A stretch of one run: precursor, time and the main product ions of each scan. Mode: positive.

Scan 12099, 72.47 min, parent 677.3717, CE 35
209.9039 20
267.1478 25
287.1138 17
364.2000 40
451.8875 43
486.0779 39
487.1207 21
512.9401 46
517.4018 23
546.4691 17
588.0110 18
605.5833 18
611.1959 17
621.5271 39
631.0248 67
643.6468 36
659.0336 100
668.9157 24

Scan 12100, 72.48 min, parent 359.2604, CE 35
147.0815 8
148.9749 3
172.9901 3
177.0066 3
228.1703 5
271.1250 7
277.1818 10
277.8942 5
279.0397 3
285.0705 3
286.8755 3
299.3110 8
311.2951 3
313.8452 4
323.1399 3
327.8006 3
341.0911 100
342.3173 6

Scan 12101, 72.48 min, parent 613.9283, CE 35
309.3487 43
334.1804 27
345.3513 17
367.1512 27
413.1234 20
433.2214 17
470.3116 16
484.2768 22
497.5538 30
513.2839 17
539.3868 52
555.4051 19
569.3625 17
576.9452 18
578.0690 22
585.6342 28
595.2339 83
596.2585 100

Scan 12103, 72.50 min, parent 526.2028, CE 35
264.0533 30
281.8026 40
302.9069 35
319.3256 26
327.0150 50
394.0657 82
411.4962 38
424.2386 26
433.3583 36
440.1085 37
465.7720 63
467.0757 91
470.5524 40
478.1661 34
495.5854 31
506.2227 36
507.6505 100
508.3124 52

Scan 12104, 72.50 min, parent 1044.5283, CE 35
308.0355 21
309.2392 3
489.1947 3
490.3985 4
557.4294 4
736.3903 6
753.5858 7
754.3094 14
797.4310 3
847.3473 6
865.3159 18
883.2483 100
898.2626 4
916.3223 17
970.5518 10
1007.7607 3
1009.1863 6
1027.3271 44

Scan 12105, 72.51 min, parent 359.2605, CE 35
191.1802 6
196.8685 4
217.1261 3
222.2095 8
223.2018 5
226.1472 3
229.1662 6
265.3095 6
271.0258 8
277.7584 9
299.0712 7
311.3464 4
315.1665 8
323.1255 5
332.9245 4
340.4041 21
341.2663 100
342.2887 7

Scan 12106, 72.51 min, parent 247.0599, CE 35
217.0186 4
229.0226 5
232.0657 100

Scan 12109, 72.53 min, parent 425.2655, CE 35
191.1415 8
227.1682 9
253.1812 13
267.2502 9
293.2320 8
295.2378 9
299.3492 9
322.2758 10
357.3092 8
358.8204 10
365.2273 47
367.1835 24
379.0592 25
389.0967 9
390.1013 8
393.4213 11
407.2015 100
408.0979 9

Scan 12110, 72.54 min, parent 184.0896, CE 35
85.9194 4
97.9022 5
105.9697 3
119.9307 3
123.9418 5
125.8874 3
129.9151 6
137.1210 8
138.0908 9
139.9075 6
141.9793 10
142.9292 18
148.0965 32
156.0736 7
163.0871 3
166.0611 100
167.0350 13
168.9807 2

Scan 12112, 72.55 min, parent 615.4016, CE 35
235.0446 14
237.0211 9
286.3396 10
301.2607 11
318.9235 9
329.0126 11
375.2056 9
377.3275 15
407.3050 16
439.4100 16
441.4526 9
523.3417 53
533.5366 18
541.6051 9
555.3911 10
557.3004 19
579.5633 13
597.4540 100

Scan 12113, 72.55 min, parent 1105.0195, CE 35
482.3839 33
605.6405 34
657.8157 18
751.6837 14
762.5169 32
831.5051 27
924.1731 91
942.4260 100
946.5212 43
966.7029 25
1050.3018 52
1068.2391 67
1086.0452 13

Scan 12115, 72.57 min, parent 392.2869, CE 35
126.9689 8
139.0962 8
148.9699 79
149.9737 32
164.9149 8
166.9885 18
167.9639 16
191.0072 9
258.1906 100
260.8289 7
266.0699 6
278.8699 16
279.9695 37
304.3059 13
346.1445 14
356.3600 7
374.2538 56
383.1599 8

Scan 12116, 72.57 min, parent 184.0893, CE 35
70.9487 2
97.0719 3
124.0660 9
124.9226 7
126.1328 3
127.1299 6
129.9254 7
138.0143 9
140.0853 3
141.9068 11
148.1051 35
153.0517 2
156.1318 16
156.9763 2
165.9865 100
175.1734 5

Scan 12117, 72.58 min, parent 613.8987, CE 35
307.3281 30
345.2521 22
381.3497 28
383.1535 26
393.2988 26
409.0464 23
412.7412 23
425.2194 26
431.4208 23
443.3332 23
468.9267 22
473.2337 24
483.2745 42
566.0233 33
577.1381 25
581.3886 33
595.2985 100
595.9776 58

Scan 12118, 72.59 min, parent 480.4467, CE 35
295.1884 20
318.1652 17
331.2009 23
346.2696 23
370.4227 18
379.1603 19
390.4141 25
406.1253 20
418.2722 19
420.2917 19
423.2953 97
427.3865 19
435.0960 24
437.3993 27
444.7187 34
462.1718 100
463.3522 48
465.1501 37

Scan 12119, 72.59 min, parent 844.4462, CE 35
632.4426 2
650.4084 25
682.3884 4
812.2820 100

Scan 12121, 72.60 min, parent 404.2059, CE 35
272.0264 3
341.1543 4
345.1226 2
355.2056 5
369.3373 4
371.1380 3
386.9048 100

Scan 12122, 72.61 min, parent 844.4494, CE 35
632.4612 3
650.3233 31
682.4505 5
812.3233 100

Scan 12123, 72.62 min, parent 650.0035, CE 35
221.1954 21
246.9412 14
271.1639 51
277.2693 20
436.1619 16
448.1754 15
467.0764 15
574.9141 31
589.2640 18
604.4456 14
605.3647 20
614.4365 34
616.3527 100
618.0705 20
620.0588 35
621.4296 17
631.3261 32
632.4541 32

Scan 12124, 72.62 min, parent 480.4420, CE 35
159.2047 21
198.9573 13
205.8286 20
291.2002 16
293.8765 13
304.1828 19
329.3230 13
345.2992 14
346.2382 20
348.0485 19
380.1070 20
383.1711 31
393.2649 23
407.0466 14
423.2288 100
462.4021 86
463.3148 37
473.0611 14

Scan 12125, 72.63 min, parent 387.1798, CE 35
119.0271 42
126.8352 46
136.8215 13
185.0795 8
194.9444 10
197.0415 9
225.0998 11
231.2522 7
232.7708 22
245.0465 9
255.0840 12
262.9498 44
265.1649 44
281.1413 100
313.1932 7
327.1337 8
358.6845 7
369.2198 81

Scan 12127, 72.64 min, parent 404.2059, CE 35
341.1496 6
344.9668 4
355.0715 2
368.9668 4
385.4449 4
386.9384 100

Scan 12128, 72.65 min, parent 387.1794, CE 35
119.0314 24
126.9637 68
137.0389 19
144.9431 8
207.1603 6
212.9516 6
220.8037 6
223.1254 8
229.1361 6
233.0385 18
245.2175 20
255.1889 7
263.1274 57
265.0792 47
281.0548 100
297.1595 9
368.4249 9
369.2635 57

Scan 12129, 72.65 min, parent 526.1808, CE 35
286.3281 30
324.8011 40
353.3790 24
367.2957 21
423.3145 25
439.7228 33
445.6570 33
452.2079 41
453.3144 28
464.5007 22
466.1439 53
467.5236 32
479.8486 34
484.8970 38
490.3008 25
507.4357 100
508.2894 76
509.3519 26

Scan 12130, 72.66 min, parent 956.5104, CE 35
673.5164 4
705.3113 12
775.8694 6
776.5287 7
793.6903 12
794.4789 100
818.3412 3
836.4123 3
884.4492 3
902.5194 6
920.3608 5
938.3645 3

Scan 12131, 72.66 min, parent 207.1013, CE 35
88.9901 2
128.9849 4
133.0668 5
145.1038 3
146.9916 6
151.1006 14
175.1278 16
176.0587 100
177.0992 15
178.9977 9
189.0302 14
192.1026 14

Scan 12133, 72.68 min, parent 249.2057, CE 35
100.9579 8
114.8988 30
116.9489 15
158.9936 4
172.8981 100
175.0029 10
187.1191 3
193.0145 2
221.0661 2
231.0459 20
234.0109 6

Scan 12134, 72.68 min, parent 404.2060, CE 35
255.3028 3
304.9429 4
337.2165 3
345.0216 14
347.2876 2
349.0188 3
363.0220 2
367.9110 2
369.1492 3
373.1451 2
385.1036 3
387.1785 46
388.2379 100
390.3202 3

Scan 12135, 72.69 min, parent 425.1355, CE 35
131.9867 11
172.9991 12
176.9392 11
191.1226 15
251.1567 17
279.3206 14
290.1405 27
291.2151 31
297.2773 12
308.9656 13
337.2670 14
338.0526 12
351.1439 15
365.3965 46
367.2955 32
402.1594 11
406.4740 42
407.3199 100

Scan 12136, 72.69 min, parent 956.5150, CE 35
673.5064 8
705.4327 14
776.4301 10
793.7068 12
794.3406 100
818.3780 5
902.4085 4
920.3483 6
938.2964 2

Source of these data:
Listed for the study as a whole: Petroselinum crispum, blank sample
Instrument: LTQ-FT (Thermo Fisher Scientific)
This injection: organism: Petroselinum crispum; cultivar: Paramount; treatment: greenhouse grown
Project: LC-MS analysis of parsley
Accession: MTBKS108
